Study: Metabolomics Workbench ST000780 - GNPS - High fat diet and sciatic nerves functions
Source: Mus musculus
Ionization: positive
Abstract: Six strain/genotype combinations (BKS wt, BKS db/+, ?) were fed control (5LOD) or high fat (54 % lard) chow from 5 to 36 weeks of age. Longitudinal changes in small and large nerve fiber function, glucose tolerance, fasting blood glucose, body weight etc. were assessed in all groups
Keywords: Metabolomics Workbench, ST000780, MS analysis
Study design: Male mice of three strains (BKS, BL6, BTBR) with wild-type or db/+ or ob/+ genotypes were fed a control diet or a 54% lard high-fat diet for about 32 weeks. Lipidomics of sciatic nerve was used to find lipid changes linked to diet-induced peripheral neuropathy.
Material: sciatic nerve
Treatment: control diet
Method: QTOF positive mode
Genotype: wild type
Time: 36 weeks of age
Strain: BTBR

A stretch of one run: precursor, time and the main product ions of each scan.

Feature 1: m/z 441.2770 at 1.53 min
59.062, int 35
59.073, int 9
89.060, int 12
121.064, int 6
133.085, int 16
165.089, int 13
195.041, int 7
209.117, int 6
315.176, int 57
320.956, int 9
321.176, int 9
338.245, int 10
340.207, int 5
348.719, int 7
380.962, int 13
383.309, int 26
432.826, int 5
441.275, int 100

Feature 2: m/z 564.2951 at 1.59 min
115.052, int 4
119.086, int 37
129.050, int 3
133.066, int 15
183.041, int 3
195.032, int 7
235.158, int 3
237.082, int 4
279.120, int 16
331.156, int 3
413.190, int 17
547.264, int 100
547.311, int 3
564.290, int 20

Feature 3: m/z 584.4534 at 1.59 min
89.059, int 1
100.112, int 9
133.086, int 3
177.111, int 3
195.038, int 4
196.044, int 3
365.236, int 1
371.224, int 14
372.058, int 3
390.296, int 3
485.337, int 7
497.192, int 1
497.354, int 1
567.359, int 4
584.455, int 100

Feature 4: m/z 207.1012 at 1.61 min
57.035, int 7
79.057, int 15
91.057, int 15
105.071, int 34
107.086, int 19
133.065, int 97
189.146, int 9
207.100, int 100

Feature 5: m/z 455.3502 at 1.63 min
59.063, int 23
88.075, int 5
89.061, int 3
151.105, int 4
195.038, int 10
196.039, int 4
261.110, int 9
313.270, int 15
313.279, int 3
314.278, int 100
336.254, int 5
354.192, int 3
368.305, int 8
373.220, int 7
375.188, int 3
437.290, int 5
455.353, int 12

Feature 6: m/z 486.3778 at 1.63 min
133.025, int 10
191.119, int 12
315.187, int 21
367.194, int 56
368.202, int 25
383.115, int 17
426.250, int 24
451.364, int 6
469.332, int 19
486.371, int 100

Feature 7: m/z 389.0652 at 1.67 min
116.968, int 33
134.978, int 4
152.989, int 2
195.036, int 100
371.053, int 19
389.063, int 7

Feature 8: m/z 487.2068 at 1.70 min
146.875, int 3
148.887, int 7
195.027, int 3
232.984, int 33
250.990, int 3
251.010, int 3
280.229, int 1
293.178, int 3
324.900, int 1
367.186, int 4
367.193, int 6
402.147, int 2
427.004, int 22
427.109, int 4
427.129, int 5
445.023, int 6
469.311, int 4
487.204, int 100

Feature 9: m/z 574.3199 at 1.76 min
119.085, int 34
133.064, int 2
171.047, int 3
253.125, int 2
271.135, int 7
289.145, int 5
403.192, int 2
421.204, int 18
423.219, int 19
539.277, int 7
557.289, int 100
574.316, int 39

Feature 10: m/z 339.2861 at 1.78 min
55.056, int 16
67.058, int 18
69.073, int 15
81.074, int 12
83.085, int 22
97.105, int 9
98.978, int 76
109.103, int 9
121.107, int 31
158.998, int 100
163.147, int 12
171.025, int 12
177.009, int 12
196.040, int 17
219.021, int 56
234.158, int 14
256.975, int 24
278.953, int 25

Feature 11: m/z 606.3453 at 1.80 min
147.047, int 17
189.101, int 4
191.075, int 6
195.034, int 3
217.023, int 3
218.021, int 2
221.079, int 3
235.099, int 2
265.111, int 3
279.131, int 7
309.134, int 3
389.277, int 4
409.224, int 23
411.058, int 4
412.039, int 3
589.326, int 5
604.412, int 3
606.348, int 100

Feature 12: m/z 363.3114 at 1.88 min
55.055, int 3
59.062, int 23
89.060, int 25
133.083, int 15
133.101, int 3
150.982, int 3
159.844, int 6
195.036, int 16
195.121, int 96
195.164, int 5
242.943, int 12
242.985, int 10
251.052, int 11
264.119, int 5
286.220, int 6
303.218, int 49
328.258, int 2
363.307, int 100

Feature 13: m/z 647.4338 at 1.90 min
119.084, int 2
120.092, int 3
259.062, int 3
343.194, int 100
361.220, int 2
367.140, int 4
543.228, int 5
565.196, int 2
647.427, int 73

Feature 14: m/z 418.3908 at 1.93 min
83.086, int 2
100.113, int 11
273.260, int 3
281.285, int 3
291.268, int 5
309.279, int 14
327.292, int 2
358.168, int 3
383.316, int 100
401.326, int 19
418.388, int 17

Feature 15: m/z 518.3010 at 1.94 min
104.107, int 9
145.069, int 6
146.982, int 5
147.048, int 6
189.093, int 5
191.071, int 3
192.952, int 5
195.039, int 4
313.263, int 3
313.276, int 9
321.173, int 19
321.205, int 10
457.201, int 79
459.247, int 100
475.210, int 23
475.235, int 5
483.268, int 4
483.359, int 6

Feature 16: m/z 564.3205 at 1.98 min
100.110, int 16
116.971, int 11
119.083, int 5
133.063, int 5
177.108, int 7
184.075, int 12
195.036, int 100
220.124, int 5
223.152, int 9
235.147, int 38
237.162, int 15
281.107, int 4
313.136, int 7
331.145, int 29
465.220, int 19
547.248, int 9
547.273, int 5
564.326, int 46

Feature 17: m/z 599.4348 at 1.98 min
59.061, int 5
133.084, int 6
195.034, int 6
217.017, int 3
221.132, int 10
282.276, int 3
283.281, int 3
300.290, int 5
301.305, int 9
319.196, int 81
319.223, int 5
337.196, int 11
435.176, int 6
495.094, int 7
539.173, int 3
582.142, int 10
590.873, int 12
599.430, int 100

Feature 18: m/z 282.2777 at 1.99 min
55.060, int 2
56.051, int 1
81.071, int 1
82.065, int 1
83.085, int 1
93.069, int 1
116.968, int 13
152.989, int 1
162.009, int 1
180.969, int 1
180.982, int 4
195.037, int 27
247.120, int 1
252.270, int 8
252.289, int 1
264.271, int 8
265.152, int 1
282.279, int 100

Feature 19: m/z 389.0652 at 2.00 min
116.968, int 28
134.979, int 4
195.036, int 100
371.055, int 20
389.064, int 8

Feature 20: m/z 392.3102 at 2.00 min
81.022, int 2
113.058, int 6
150.023, int 2
150.089, int 3
192.133, int 2
195.030, int 2
206.151, int 3
207.159, int 5
221.171, int 2
261.166, int 2
262.180, int 30
271.939, int 5
276.197, int 13
297.252, int 2
304.219, int 2
357.296, int 7
374.307, int 19
392.312, int 100

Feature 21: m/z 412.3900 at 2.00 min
59.063, int 94
83.086, int 3
88.075, int 3
100.112, int 25
149.026, int 4
150.024, int 2
217.019, int 7
218.023, int 9
228.199, int 5
232.982, int 22
250.998, int 3
293.000, int 11
293.016, int 2
336.331, int 2
352.024, int 4
352.057, int 7
395.383, int 6
412.389, int 100

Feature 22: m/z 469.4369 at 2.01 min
59.065, int 3
83.090, int 5
89.057, int 3
100.113, int 51
116.968, int 4
195.035, int 50
283.164, int 4
283.183, int 9
283.278, int 4
284.175, int 15
327.290, int 3
328.292, int 14
336.317, int 4
336.340, int 4
352.313, int 3
410.304, int 10
452.357, int 6
469.431, int 100

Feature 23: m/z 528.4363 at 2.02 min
89.061, int 5
90.063, int 1
133.085, int 8
134.090, int 3
135.092, int 2
177.113, int 4
179.115, int 2
327.204, int 7
328.204, int 19
328.240, int 1
329.207, int 26
367.281, int 1
387.305, int 1
468.230, int 1
469.294, int 2
511.199, int 2
511.409, int 8
528.437, int 100

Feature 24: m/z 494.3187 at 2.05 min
116.968, int 14
134.978, int 3
195.036, int 100
282.280, int 7
300.294, int 3
421.241, int 3

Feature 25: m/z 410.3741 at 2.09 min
59.063, int 54
149.023, int 25
167.034, int 2
167.047, int 1
261.146, int 3
279.161, int 3
317.281, int 1
375.253, int 5
393.222, int 8
393.315, int 3
393.326, int 2
410.373, int 100

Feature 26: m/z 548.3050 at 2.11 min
119.086, int 37
133.065, int 9
235.150, int 2
263.128, int 11
307.117, int 3
397.202, int 10
411.178, int 6
489.235, int 4
531.274, int 100
548.306, int 39

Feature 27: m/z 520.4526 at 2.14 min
100.112, int 17
124.996, int 4
166.069, int 1
184.072, int 10
227.041, int 2
239.151, int 4
257.060, int 3
313.133, int 5
421.354, int 3
447.192, int 18
460.251, int 1
503.236, int 4
503.258, int 32
503.304, int 9
520.458, int 100

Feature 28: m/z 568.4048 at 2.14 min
104.108, int 5
184.074, int 15
374.302, int 6
492.340, int 7
510.355, int 100
568.407, int 18

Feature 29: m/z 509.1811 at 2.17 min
104.108, int 5
141.073, int 3
147.116, int 2
147.136, int 2
215.141, int 3
223.048, int 14
239.043, int 3
241.055, int 3
321.022, int 4
321.053, int 6
367.292, int 8
368.295, int 21
397.061, int 4
448.235, int 12
453.115, int 6
453.132, int 14
492.288, int 3
509.188, int 100

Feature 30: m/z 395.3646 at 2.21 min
89.060, int 21
90.064, int 5
133.085, int 23
134.089, int 10
151.096, int 4
177.112, int 5
178.116, int 4
195.123, int 100
196.126, int 64
201.041, int 4
378.330, int 88

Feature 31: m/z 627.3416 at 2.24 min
97.076, int 48
119.087, int 2
195.035, int 6
302.304, int 3
348.286, int 4
444.253, int 3
446.194, int 3
446.212, int 3
487.295, int 9
499.297, int 5
543.340, int 4
554.215, int 6
567.192, int 6
567.256, int 5
610.224, int 6
610.247, int 10
610.276, int 6
627.345, int 100

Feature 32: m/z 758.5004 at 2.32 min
161.960, int 3
221.085, int 3
281.054, int 3
341.018, int 4
415.041, int 3
441.208, int 67
459.217, int 12
502.259, int 100
503.102, int 4
637.236, int 3
698.289, int 3
758.499, int 83

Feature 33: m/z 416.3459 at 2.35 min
59.063, int 88
100.111, int 18
129.055, int 5
281.198, int 5
282.182, int 13
295.192, int 26
295.211, int 7
296.199, int 83
313.195, int 6
314.207, int 12
343.129, int 20
356.218, int 16
371.228, int 5
374.224, int 5
399.194, int 20
399.253, int 22
399.331, int 16
416.350, int 100

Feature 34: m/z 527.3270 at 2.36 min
116.967, int 8
134.979, int 2
152.992, int 2
184.071, int 4
195.036, int 100
327.199, int 4
328.205, int 6
510.184, int 11
527.334, int 23

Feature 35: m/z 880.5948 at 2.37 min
119.087, int 3
151.098, int 6
263.126, int 2
333.300, int 5
350.327, int 9
397.198, int 5
411.180, int 3
492.337, int 2
531.271, int 100
548.298, int 35
880.596, int 20

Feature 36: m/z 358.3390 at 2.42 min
59.062, int 30
98.974, int 4
133.096, int 2
152.059, int 3
152.068, int 3
165.073, int 2
228.096, int 4
229.038, int 4
233.035, int 4
256.964, int 24
257.107, int 2
299.119, int 3
341.092, int 100
358.341, int 18

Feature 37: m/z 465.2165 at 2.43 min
195.033, int 14
197.073, int 11
220.118, int 9
223.149, int 27
235.147, int 80
237.162, int 26
292.299, int 23
293.302, int 90
299.121, int 9
310.306, int 14
311.315, int 53
313.142, int 10
331.148, int 79
345.209, int 36
361.203, int 26
391.283, int 34
405.211, int 25
447.310, int 100

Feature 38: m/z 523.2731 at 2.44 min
59.063, int 12
184.073, int 5
217.012, int 4
235.149, int 2
403.214, int 100
419.174, int 7
463.144, int 2
463.230, int 13
465.314, int 3
517.658, int 2
523.271, int 70

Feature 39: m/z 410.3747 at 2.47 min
59.062, int 22
100.115, int 2
113.135, int 6
115.074, int 6
149.024, int 100
155.120, int 4
167.034, int 12
261.143, int 4
279.149, int 2
279.157, int 6
279.164, int 4
321.206, int 4
322.320, int 4
328.241, int 5
336.192, int 3
393.227, int 37
393.318, int 11
410.369, int 41

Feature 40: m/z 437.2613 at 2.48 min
59.062, int 22
121.104, int 5
227.171, int 5
256.962, int 15
263.234, int 12
326.283, int 5
334.172, int 9
336.185, int 100
354.190, int 5
354.208, int 4
357.315, int 13
377.067, int 10
377.207, int 5
377.236, int 20
396.204, int 10
402.289, int 30
420.302, int 17
437.260, int 26

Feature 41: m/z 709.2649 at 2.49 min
146.870, int 3
232.980, int 4
324.909, int 8
342.919, int 3
427.011, int 92
445.023, int 11
515.234, int 3
709.264, int 100

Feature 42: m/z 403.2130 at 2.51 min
195.031, int 1
209.085, int 2
217.012, int 1
262.200, int 2
321.206, int 8
321.218, int 7
343.202, int 15
403.211, int 100

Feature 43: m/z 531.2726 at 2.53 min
105.111, int 3
119.086, int 43
133.063, int 8
163.873, int 10
184.075, int 9
195.038, int 4
217.018, int 4
243.101, int 3
321.211, int 6
335.173, int 6
337.190, int 8
337.230, int 10
397.198, int 16
411.031, int 9
472.290, int 5
472.317, int 2
531.277, int 100

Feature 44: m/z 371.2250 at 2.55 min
59.063, int 14
116.969, int 11
129.065, int 1
159.009, int 2
195.035, int 33
195.060, int 1
223.118, int 3
266.997, int 2
268.256, int 3
268.268, int 5
268.957, int 1
310.995, int 3
326.301, int 5
326.311, int 2
329.004, int 7
336.291, int 2
354.338, int 8
371.224, int 100

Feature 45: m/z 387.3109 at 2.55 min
195.039, int 7
326.191, int 2
326.332, int 2
327.227, int 100

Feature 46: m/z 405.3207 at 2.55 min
59.064, int 3
83.090, int 15
100.110, int 40
149.020, int 47
195.035, int 100
211.029, int 23
217.020, int 18
217.031, int 6
271.101, int 20
313.270, int 7
345.190, int 45
370.295, int 15
370.314, int 15
387.298, int 36
387.319, int 31
387.329, int 16
388.269, int 32
405.319, int 96

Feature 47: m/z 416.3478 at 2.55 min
59.063, int 98
59.958, int 2
100.119, int 3
129.053, int 3
199.071, int 10
299.163, int 2
303.088, int 2
304.072, int 5
399.246, int 26
399.263, int 4
399.321, int 4
416.351, int 100

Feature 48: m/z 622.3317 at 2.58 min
85.025, int 3
104.106, int 4
162.948, int 3
184.070, int 5
369.311, int 5
427.250, int 2
428.310, int 6
428.373, int 82
447.202, int 3
459.218, int 3
503.223, int 3
503.247, int 2
506.291, int 12
562.213, int 7
562.301, int 5
562.327, int 14
563.304, int 4
622.339, int 100

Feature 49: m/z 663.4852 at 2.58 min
321.209, int 100
339.221, int 11
380.246, int 3
381.238, int 12
487.273, int 6
522.323, int 7
603.461, int 93

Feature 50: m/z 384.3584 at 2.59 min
59.062, int 100
81.082, int 4
100.110, int 8
103.040, int 2
149.016, int 2
149.022, int 7
193.007, int 4
285.026, int 3
324.221, int 5
367.282, int 6

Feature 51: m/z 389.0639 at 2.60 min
116.968, int 29
134.978, int 5
195.036, int 100
371.055, int 20
389.065, int 7

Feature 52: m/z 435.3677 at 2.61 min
59.063, int 8
104.993, int 6
116.966, int 8
133.084, int 18
151.096, int 5
195.036, int 45
239.149, int 62
246.213, int 13
314.984, int 100
336.190, int 5
353.257, int 8
353.274, int 5
374.997, int 10
375.023, int 7
375.228, int 12
400.308, int 5
400.330, int 8
435.364, int 98

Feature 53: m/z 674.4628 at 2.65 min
163.109, int 3
219.175, int 2
267.122, int 26
323.185, int 49
379.247, int 4
415.176, int 24
433.183, int 26
471.236, int 25
489.247, int 36
527.299, int 46
545.309, int 69
583.363, int 9
601.373, int 29
639.424, int 6
657.434, int 18
674.459, int 100

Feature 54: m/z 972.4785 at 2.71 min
525.182, int 3
581.240, int 19
637.305, int 100
654.329, int 24
972.483, int 17

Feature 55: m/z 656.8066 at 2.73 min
337.022, int 2
393.093, int 2
526.183, int 5
527.187, int 7
581.240, int 8
582.244, int 9
583.247, int 37
584.256, int 2
637.302, int 22
639.310, int 100
640.313, int 9
654.325, int 2
656.805, int 5

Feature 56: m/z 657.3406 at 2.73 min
528.184, int 5
581.240, int 3
582.246, int 3
583.245, int 11
584.251, int 33
637.303, int 6
638.302, int 5
639.309, int 6
640.312, int 100
657.336, int 18

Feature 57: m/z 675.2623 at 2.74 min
267.123, int 8
268.129, int 4
323.186, int 9
324.194, int 8
415.176, int 4
433.186, int 5
434.190, int 6
471.240, int 3
472.238, int 10
489.248, int 6
490.245, int 8
527.299, int 6
528.305, int 13
545.313, int 6
546.318, int 25
602.374, int 9
658.448, int 5
675.256, int 100

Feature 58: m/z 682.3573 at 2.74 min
184.067, int 1
314.289, int 1
315.280, int 1
333.290, int 2
337.030, int 1
350.255, int 2
350.757, int 2
351.260, int 1
351.764, int 1
497.414, int 1
516.888, int 2
516.919, int 1
517.397, int 1
525.179, int 2
581.242, int 10
637.303, int 22
680.181, int 1
682.360, int 100

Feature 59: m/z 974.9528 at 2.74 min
525.165, int 3
581.242, int 15
582.235, int 2
637.305, int 100
638.310, int 11
639.308, int 7
640.299, int 3
640.321, int 2
644.312, int 8
654.331, int 16
659.285, int 86
661.319, int 3
966.420, int 2
974.957, int 42

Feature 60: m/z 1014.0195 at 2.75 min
100.115, int 5
353.266, int 100
525.190, int 6
581.249, int 15
582.244, int 4
637.306, int 81
638.307, int 41
639.308, int 2
654.331, int 13
655.340, int 16
659.282, int 34
682.337, int 3
683.531, int 29
683.559, int 25
734.073, int 4
736.406, int 54
737.414, int 36
1014.017, int 33

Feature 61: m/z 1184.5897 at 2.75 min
119.087, int 2
217.020, int 3
307.117, int 2
397.200, int 3
411.177, int 2
531.271, int 100
548.302, int 4
637.283, int 3
637.299, int 9
654.323, int 4
659.286, int 2
660.293, int 2
853.304, int 3
854.321, int 12
1184.595, int 40

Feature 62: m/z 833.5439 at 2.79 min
195.035, int 17
196.038, int 5
353.268, int 4
503.116, int 4
503.268, int 37
503.773, int 3
512.270, int 2
563.249, int 2
668.405, int 100
668.912, int 6
743.340, int 7
817.348, int 6
817.381, int 16
833.543, int 20

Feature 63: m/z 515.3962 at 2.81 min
112.028, int 3
131.004, int 4
184.988, int 4
223.048, int 9
231.143, int 9
295.192, int 24
313.206, int 6
313.275, int 3
350.257, int 100
387.244, int 15
455.224, int 5
515.395, int 64

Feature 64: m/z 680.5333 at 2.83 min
184.073, int 4
239.238, int 11
240.240, int 11
241.241, int 5
295.193, int 4
313.274, int 42
314.277, int 55
315.280, int 34
331.284, int 64
332.286, int 100
333.290, int 50
348.310, int 32
349.314, int 51
350.258, int 60
350.316, int 31
387.243, int 5
515.395, int 64
680.533, int 7

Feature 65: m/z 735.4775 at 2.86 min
184.082, int 1
295.196, int 24
313.202, int 4
353.274, int 1
369.231, int 14
387.241, int 12
405.210, int 7
461.273, int 4
607.457, int 14
625.472, int 21
675.195, int 2
675.498, int 1
699.507, int 33
735.482, int 100

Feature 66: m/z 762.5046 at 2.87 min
184.072, int 4
295.195, int 24
296.194, int 3
369.232, int 7
387.244, int 3
430.258, int 4
431.256, int 5
432.227, int 74
450.254, int 3
577.512, int 4
607.457, int 3
625.468, int 4
626.469, int 5
699.507, int 5
700.504, int 28
700.546, int 3
702.517, int 3
762.504, int 100

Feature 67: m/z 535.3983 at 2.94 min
89.062, int 10
133.083, int 11
177.113, int 8
195.037, int 16
221.143, int 4
256.965, int 7
294.321, int 8
357.334, int 3
394.342, int 3
398.053, int 3
406.249, int 3
414.952, int 12
440.113, int 3
517.339, int 3
518.239, int 5
518.382, int 3
526.888, int 27
535.400, int 100

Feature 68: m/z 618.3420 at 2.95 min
88.077, int 20
119.085, int 17
133.065, int 4
155.109, int 5
229.145, int 28
263.128, int 7
280.133, int 7
307.117, int 4
334.141, int 6
339.288, int 25
390.275, int 13
397.199, int 7
411.180, int 4
477.392, int 34
488.406, int 6
531.275, int 65
600.401, int 34
618.341, int 100

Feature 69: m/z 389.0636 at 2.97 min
116.968, int 30
134.979, int 4
152.989, int 2
195.036, int 100
371.055, int 18
389.066, int 5

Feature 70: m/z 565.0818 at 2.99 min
116.969, int 3
195.035, int 29
268.951, int 3
295.003, int 2
310.997, int 6
329.010, int 15
353.051, int 4
371.054, int 100
443.218, int 3
444.228, int 11
466.331, int 4
504.274, int 3
505.280, int 19
565.089, int 11

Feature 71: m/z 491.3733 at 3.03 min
89.061, int 15
133.087, int 16
195.036, int 23
243.154, int 8
321.210, int 32
395.251, int 24
413.244, int 13
418.187, int 10
429.242, int 8
431.174, int 8
431.263, int 37
447.278, int 16
448.263, int 8
448.285, int 18
459.278, int 11
474.340, int 8
482.871, int 53
491.374, int 100

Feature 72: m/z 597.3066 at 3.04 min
59.062, int 18
195.031, int 3
319.304, int 1
372.953, int 1
499.354, int 1
512.308, int 2
537.259, int 1
537.278, int 1
595.415, int 4
597.307, int 100

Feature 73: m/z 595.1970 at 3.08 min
59.062, int 43
239.002, int 18
321.206, int 3
379.283, int 3
401.194, int 56
403.207, int 3
414.992, int 2
441.162, int 5
449.244, int 15
450.231, int 2
505.198, int 4
510.293, int 26
515.401, int 9
533.296, int 5
534.276, int 5
535.250, int 3
535.280, int 17
595.197, int 100

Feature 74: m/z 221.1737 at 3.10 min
57.070, int 18
59.064, int 27
77.038, int 41
90.958, int 11
98.974, int 70
118.986, int 100
161.070, int 30
